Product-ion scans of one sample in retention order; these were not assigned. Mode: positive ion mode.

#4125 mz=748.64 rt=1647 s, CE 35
658.52|40, 664.86|29,
694.14|14, 703.66|12,
728.40|29, 730.39|100,
733.78|55, 748.42|47

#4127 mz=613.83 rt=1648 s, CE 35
570.20|97, 571.68|44,
577.80|66, 595.63|41,
613.87|100

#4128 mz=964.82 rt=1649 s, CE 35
661.90|100

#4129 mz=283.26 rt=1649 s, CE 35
94.80|3, 100.65|12,
122.97|15, 133.18|6,
135.14|21, 143.00|7,
149.23|13, 151.01|22,
157.21|3, 162.99|3,
164.95|12, 169.05|13,
171.14|5, 177.12|11,
178.93|12, 180.83|7,
183.00|7, 191.15|5,
194.29|9, 195.04|10,
197.30|2, 198.94|7,
203.03|3, 207.24|7,
211.06|3, 223.30|20,
225.18|3, 227.03|4,
237.57|3, 241.32|10,
242.11|5, 247.24|72,
254.90|3, 262.98|3,
265.20|100, 267.39|5

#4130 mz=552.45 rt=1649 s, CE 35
408.03|50, 447.82|39,
475.60|100, 506.18|20,
506.86|36, 516.96|27,
534.03|98, 543.01|61

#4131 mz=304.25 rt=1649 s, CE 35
183.17|8, 218.11|48,
218.75|12, 245.71|6,
259.10|29, 260.02|14,
262.89|61, 263.84|39,
280.78|23, 283.86|16,
286.50|100, 287.27|35

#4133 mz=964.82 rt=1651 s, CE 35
903.13|94, 956.09|100,
965.18|44

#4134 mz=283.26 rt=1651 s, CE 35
95.20|3, 113.02|1,
123.38|2, 127.21|5,
129.04|1, 133.02|2,
134.89|9, 143.19|1,
149.20|3, 151.15|1,
153.45|1, 155.13|2,
162.77|2, 165.05|5,
176.90|4, 185.22|3,
191.34|3, 204.80|2,
207.22|2, 213.14|3,
219.97|1, 225.23|1,
229.32|4, 234.93|3,
236.65|7, 239.15|5,
240.81|3, 241.43|7,
242.26|2, 247.20|32,
254.16|4, 265.32|100,
268.11|2

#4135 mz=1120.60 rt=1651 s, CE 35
645.22|30, 724.15|12,
790.41|18, 979.45|23,
989.00|12, 990.12|32,
1115.46|100

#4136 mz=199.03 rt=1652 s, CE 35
70.14|4, 81.05|9,
95.03|9, 96.89|17,
98.36|4, 107.40|13,
111.03|6, 114.24|5,
115.04|5, 120.95|28,
127.08|7, 128.15|8,
138.62|4, 152.80|3,
157.83|100, 161.11|3,
163.04|13, 181.04|46

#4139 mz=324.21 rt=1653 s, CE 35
212.07|2, 268.15|100,
308.25|1

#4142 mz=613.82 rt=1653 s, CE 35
406.55|31, 572.47|100,
576.48|23

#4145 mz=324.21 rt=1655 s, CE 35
212.15|2, 268.16|100

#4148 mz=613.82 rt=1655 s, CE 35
285.21|37, 497.30|100,
573.14|23

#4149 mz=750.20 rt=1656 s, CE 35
353.62|53, 412.75|73,
616.12|70, 678.53|43,
693.13|100

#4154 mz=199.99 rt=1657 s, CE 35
94.94|1, 99.01|2,
108.08|2, 121.09|2,
122.27|3, 126.07|3,
158.96|100, 176.75|4

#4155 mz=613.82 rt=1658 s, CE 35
483.68|86, 552.55|14,
568.26|100, 569.59|29,
577.96|46, 592.16|29

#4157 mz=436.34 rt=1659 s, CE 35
147.06|2, 149.10|3,
216.96|2, 260.70|2,
327.13|2, 331.54|2,
358.56|2, 388.23|2,
391.08|100, 394.35|3,
399.56|1, 412.61|2

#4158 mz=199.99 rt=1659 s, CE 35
139.09|1, 158.86|100,
167.76|1, 176.48|1,
182.10|1

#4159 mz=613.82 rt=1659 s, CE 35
401.13|57, 435.09|35,
451.03|88, 554.87|100

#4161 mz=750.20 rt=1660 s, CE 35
703.81|40, 713.76|100

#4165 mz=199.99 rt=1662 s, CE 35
94.00|1, 94.96|3,
97.06|3, 107.98|1,
112.03|1, 122.11|1,
158.91|100, 176.89|2,
182.06|6, 183.11|1

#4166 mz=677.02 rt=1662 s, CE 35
334.88|36, 355.44|100,
615.78|90

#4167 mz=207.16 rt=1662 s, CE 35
88.87|7, 100.85|3,
118.91|6, 130.80|2,
133.03|46, 144.99|24,
151.09|100, 160.85|3,
166.07|3, 178.73|3,
183.93|3, 186.33|5,
186.94|1, 188.71|4,
189.32|5, 191.21|2,
193.08|2, 194.88|1

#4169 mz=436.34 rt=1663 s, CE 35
259.97|3, 260.66|4,
278.65|4, 315.25|2,
390.58|16, 391.25|100,
397.75|2, 418.89|4,
419.51|4, 422.07|5

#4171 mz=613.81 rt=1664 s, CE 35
350.98|100

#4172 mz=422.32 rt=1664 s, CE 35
254.35|6, 356.72|7,
363.15|8, 376.28|11,
381.35|26, 391.06|100,
394.37|5, 403.93|6,
413.30|6

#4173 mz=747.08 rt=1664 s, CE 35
337.46|14, 620.81|34,
655.82|46, 658.65|43,
702.36|81, 707.25|36,
710.93|74, 733.27|100

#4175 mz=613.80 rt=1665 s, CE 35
495.15|100, 555.05|57,
556.19|25, 572.90|31,
576.92|37, 581.09|88,
585.53|29, 595.00|31,
599.12|16

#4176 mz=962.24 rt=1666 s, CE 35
701.80|100, 869.84|100

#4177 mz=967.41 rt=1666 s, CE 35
511.71|23, 867.20|35,
883.42|100

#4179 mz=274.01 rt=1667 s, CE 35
131.13|15, 189.10|39,
190.85|14, 210.96|29,
227.98|55, 229.76|14,
231.69|18, 232.90|100,
255.54|89, 257.12|15,
264.78|38

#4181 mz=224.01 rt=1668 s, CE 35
81.09|1, 136.02|1,
165.26|7, 177.93|2,
178.84|4, 180.83|2,
181.80|2, 182.95|100,
200.72|11, 206.57|10,
207.19|37, 208.00|3

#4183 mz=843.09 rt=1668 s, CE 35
556.10|55, 676.92|100,
754.93|23, 825.00|56

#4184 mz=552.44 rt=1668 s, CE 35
282.18|46, 395.01|32,
510.96|75, 535.71|49,
538.41|100

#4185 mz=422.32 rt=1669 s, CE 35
259.50|16, 363.07|19,
369.15|7, 380.14|19,
380.82|11, 390.72|50,
391.33|100, 392.49|50,
398.73|24, 404.29|12,
408.35|38

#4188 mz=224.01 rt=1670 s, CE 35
106.83|3, 178.16|7,
182.95|100, 200.81|11,
207.07|48, 207.96|4

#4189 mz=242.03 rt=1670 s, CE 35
145.00|2, 162.39|2,
182.19|1, 184.06|2,
200.94|100, 205.29|2,
210.07|6, 212.99|1,
213.90|2, 218.94|1,
223.69|5

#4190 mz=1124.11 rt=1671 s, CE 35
880.26|55, 890.41|92,
992.09|100

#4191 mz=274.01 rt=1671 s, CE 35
93.59|13, 229.09|16,
233.17|100, 255.13|16,
257.09|11, 264.43|45,
265.57|36

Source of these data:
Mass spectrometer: LTQ-FT (Thermo Fisher Scientific)
This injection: blank injection
Data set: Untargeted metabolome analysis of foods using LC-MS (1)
